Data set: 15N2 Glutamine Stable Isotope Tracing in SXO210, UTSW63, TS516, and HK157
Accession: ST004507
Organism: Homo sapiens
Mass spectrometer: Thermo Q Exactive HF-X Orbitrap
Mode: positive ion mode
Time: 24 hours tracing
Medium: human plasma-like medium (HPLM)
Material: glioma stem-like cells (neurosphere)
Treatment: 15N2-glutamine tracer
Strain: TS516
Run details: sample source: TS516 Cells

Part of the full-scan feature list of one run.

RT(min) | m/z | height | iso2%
10.11 | 306.857 | 2.2e4 | -
10.11 | 449.112 | 2.1e4 | -
10.13 | 466.012 | 4.2e4 | -
10.13 | 80.954 | 2.5e4 | -
10.13 | 359.006 | 2.4e4 | -
10.13 | 150.026 | 2.3e4 | -
10.13 | 114.894 | 2.2e4 | -
10.13 | 167.996 | 2.2e4 | -
10.13 | 240.094 | 2.2e4 | -
10.15 | 176.875 | 6.1e4 | -
10.15 | 98.919 | 4.2e4 | -
10.15 | 266.865 | 4.1e4 | -
10.15 | 193.133 | 2.7e4 | -
10.15 | 558.787 | 2.2e4 | -
10.17 | 382.875 | 4.9e4 | -
10.17 | 398.849 | 4.8e4 | -
10.17 | 590.087 | 2.4e4 | -
10.17 | 412.888 | 2.2e4 | -
10.19 | 444.029 | 1.1e5 | -
10.19 | 200.893 | 4.4e4 | -
10.19 | 258.881 | 2.5e4 | -
10.19 | 178.986 | 2.2e4 | -
10.19 | 396.841 | 2.2e4 | -
10.21 | 320.872 | 7.8e4 | -
10.21 | 404.024 | 5.7e4 | -
10.21 | 136.096 | 3.9e4 | -
10.21 | 168.945 | 3.5e4 | -
10.21 | 337.887 | 3.4e4 | -
10.21 | 354.857 | 2.3e4 | -
10.21 | 153.091 | 2.2e4 | -
10.21 | 461.899 | 2.1e4 | -
10.23 | 80.948 | 1.3e5 | -
10.23 | 468.853 | 6.5e4 | -
10.23 | 438.840 | 2.9e4 | -
10.23 | 160.096 | 2.9e4 | -
10.23 | 340.949 | 2.7e4 | -
10.23 | 234.910 | 2.6e4 | -
10.23 | 290.883 | 2.2e4 | -
10.25 | 234.917 | 2.4e4 | -
10.27 | 78.956 | 3.3e5 | -
10.27 | 304.898 | 1.1e5 | -
10.27 | 203.052 | 5.7e4 | -
10.27 | 294.876 | 3.5e4 | -
10.27 | 344.891 | 2.2e4 | -
10.29 | 338.883 | 9.1e4 | -
10.29 | 162.899 | 5.6e4 | -
10.29 | 110.060 | 2.5e4 | -
10.29 | 420.831 | 2.5e4 | -
10.29 | 200.968 | 2.5e4 | -
10.29 | 454.814 | 2.4e4 | -
10.29 | 296.101 | 2.3e4 | -
10.29 | 652.838 | 2.2e4 | -
10.29 | 151.096 | 2.1e4 | -
10.31 | 189.073 | 1.0e5 | -
10.31 | 205.154 | 4.8e4 | -
10.31 | 390.981 | 3.9e4 | -
10.31 | 314.917 | 3.7e4 | -
10.31 | 400.886 | 3.0e4 | -
10.31 | 365.206 | 2.7e4 | -
10.31 | 409.920 | 2.3e4 | -
10.31 | 244.190 | 2.3e4 | -
10.31 | 230.247 | 2.3e4 | -
10.31 | 372.101 | 2.2e4 | -
10.31 | 235.080 | 2.1e4 | -
10.33 | 150.112 | 3.1e5 | -
10.33 | 374.902 | 8.9e4 | -
10.33 | 322.909 | 7.3e4 | -
10.33 | 250.891 | 4.4e4 | -
10.33 | 209.012 | 2.5e4 | -
10.33 | 122.089 | 2.3e4 | -
10.34 | 188.896 | 3.2e4 | -
10.34 | 266.114 | 2.2e4 | -
10.36 | 365.035 | 3.1e5 | -
10.36 | 387.016 | 1.4e5 | -
10.36 | 402.990 | 5.8e4 | -
10.36 | 393.024 | 5.4e4 | -
10.36 | 156.948 | 4.1e4 | -
10.36 | 252.048 | 3.4e4 | -
10.36 | 144.047 | 3.0e4 | -
10.36 | 149.059 | 2.7e4 | -
10.38 | 371.043 | 1.4e5 | -
10.38 | 122.071 | 8.4e4 | -
10.38 | 408.998 | 7.5e4 | -
10.38 | 172.922 | 5.3e4 | -
10.38 | 200.058 | 4.6e4 | -
10.38 | 122.085 | 4.3e4 | -
10.38 | 90.074 | 4.3e4 | -
10.38 | 150.940 | 3.5e4 | -
10.38 | 367.033 | 2.6e4 | -
10.38 | 175.118 | 2.6e4 | -
10.38 | 149.045 | 2.5e4 | -
10.40 | 265.111 | 1.4e5 | -
10.40 | 381.008 | 4.9e4 | -
10.40 | 538.165 | 4.2e4 | -
10.40 | 134.966 | 3.5e4 | -
10.40 | 158.165 | 3.3e4 | -
10.40 | 269.076 | 2.5e4 | -
10.42 | 469.009 | 7.8e4 | -
10.42 | 631.168 | 5.3e4 | -
10.42 | 287.086 | 5.3e4 | -
10.42 | 85.028 | 3.5e4 | -
10.42 | 363.150 | 3.2e4 | -
10.42 | 232.061 | 3.2e4 | -
10.42 | 500.958 | 3.1e4 | -
10.42 | 268.132 | 2.9e4 | -
10.42 | 268.103 | 2.8e4 | -
10.42 | 307.025 | 2.7e4 | -
10.42 | 217.081 | 2.2e4 | -
10.44 | 285.068 | 1.6e5 | -
10.44 | 447.027 | 1.5e5 | -
10.44 | 249.071 | 1.3e5 | -
10.44 | 463.001 | 1.2e5 | -
10.44 | 484.983 | 8.3e4 | -
10.44 | 403.130 | 8.3e4 | -
10.44 | 444.030 | 7.6e4 | -
10.44 | 374.845 | 5.7e4 | -
10.44 | 88.039 | 4.7e4 | -
10.44 | 582.950 | 4.5e4 | -
10.44 | 144.934 | 3.9e4 | -
10.44 | 280.858 | 3.9e4 | -
10.44 | 197.053 | 3.5e4 | -
10.44 | 306.851 | 3.1e4 | -
10.44 | 270.953 | 2.5e4 | -
10.44 | 115.050 | 2.2e4 | -
10.46 | 132.065 | 2.1e5 | -
10.46 | 184.073 | 1.8e5 | -
10.46 | 300.843 | 1.8e5 | -
10.46 | 174.886 | 1.8e5 | -
10.46 | 210.079 | 1.7e5 | -
10.46 | 356.075 | 1.2e5 | -
10.46 | 102.055 | 1.2e5 | -
10.46 | 414.783 | 1.0e5 | -
10.46 | 205.081 | 1.0e5 | -
10.46 | 316.817 | 9.1e4 | -
10.46 | 382.836 | 8.4e4 | -
10.46 | 284.868 | 7.6e4 | -
10.46 | 74.060 | 6.9e4 | -
10.46 | 177.086 | 6.8e4 | -
10.46 | 271.053 | 6.3e4 | -
10.46 | 358.871 | 6.2e4 | -
10.46 | 220.915 | 6.1e4 | -
10.46 | 378.056 | 5.9e4 | -
10.46 | 429.011 | 5.5e4 | -
10.46 | 144.065 | 5.2e4 | -
10.46 | 113.071 | 5.1e4 | -
10.46 | 236.889 | 4.7e4 | -
10.46 | 296.833 | 4.6e4 | -
10.46 | 160.910 | 4.0e4 | -
10.46 | 356.838 | 3.8e4 | -
10.46 | 236.860 | 3.5e4 | -
10.46 | 198.088 | 3.4e4 | -
10.46 | 287.027 | 3.3e4 | -
10.46 | 454.858 | 2.4e4 | -
10.46 | 204.912 | 2.4e4 | -
10.46 | 342.899 | 2.3e4 | -
10.46 | 606.082 | 2.3e4 | -
10.46 | 141.065 | 2.2e4 | -
10.48 | 235.092 | 2.2e5 | -
10.48 | 294.835 | 1.9e5 | -
10.48 | 136.061 | 1.9e5 | -
10.48 | 398.810 | 1.7e5 | -
10.48 | 315.089 | 8.2e4 | -
10.48 | 322.824 | 8.2e4 | -
10.48 | 224.838 | 7.4e4 | -
10.48 | 183.965 | 6.8e4 | -
10.48 | 180.086 | 6.8e4 | -
10.48 | 436.765 | 6.6e4 | -
10.48 | 450.993 | 6.0e4 | -
10.48 | 338.798 | 5.7e4 | -
10.48 | 420.792 | 5.7e4 | -
10.48 | 264.883 | 4.6e4 | -
10.48 | 198.866 | 4.0e4 | -
10.48 | 472.974 | 3.9e4 | -
10.48 | 430.758 | 3.5e4 | -
10.48 | 224.908 | 3.4e4 | -
10.48 | 383.216 | 3.1e4 | -
10.48 | 488.948 | 2.5e4 | -
10.48 | 492.814 | 2.3e4 | -
10.48 | 151.115 | 2.2e4 | -
10.48 | 239.138 | 2.2e4 | -
10.48 | 404.817 | 2.1e4 | -
10.50 | 196.868 | 2.8e5 | -
10.50 | 147.076 | 1.4e5 | -
10.50 | 301.042 | 9.8e4 | -
10.50 | 220.886 | 3.9e4 | -
10.50 | 134.044 | 3.9e4 | -
10.50 | 340.864 | 3.9e4 | -
10.50 | 315.183 | 3.1e4 | -
10.50 | 204.097 | 2.3e4 | -
10.50 | 176.884 | 2.2e4 | -
10.50 | 449.112 | 2.2e4 | -
10.50 | 354.773 | 2.2e4 | -
10.50 | 232.065 | 2.1e4 | -
10.52 | 212.842 | 4.7e4 | -
10.52 | 345.086 | 3.7e4 | -
10.52 | 278.870 | 3.3e4 | -
10.52 | 182.892 | 2.5e4 | -
10.52 | 238.853 | 2.5e4 | -
10.54 | 313.063 | 2.5e4 | -
10.54 | 606.367 | 2.4e4 | -
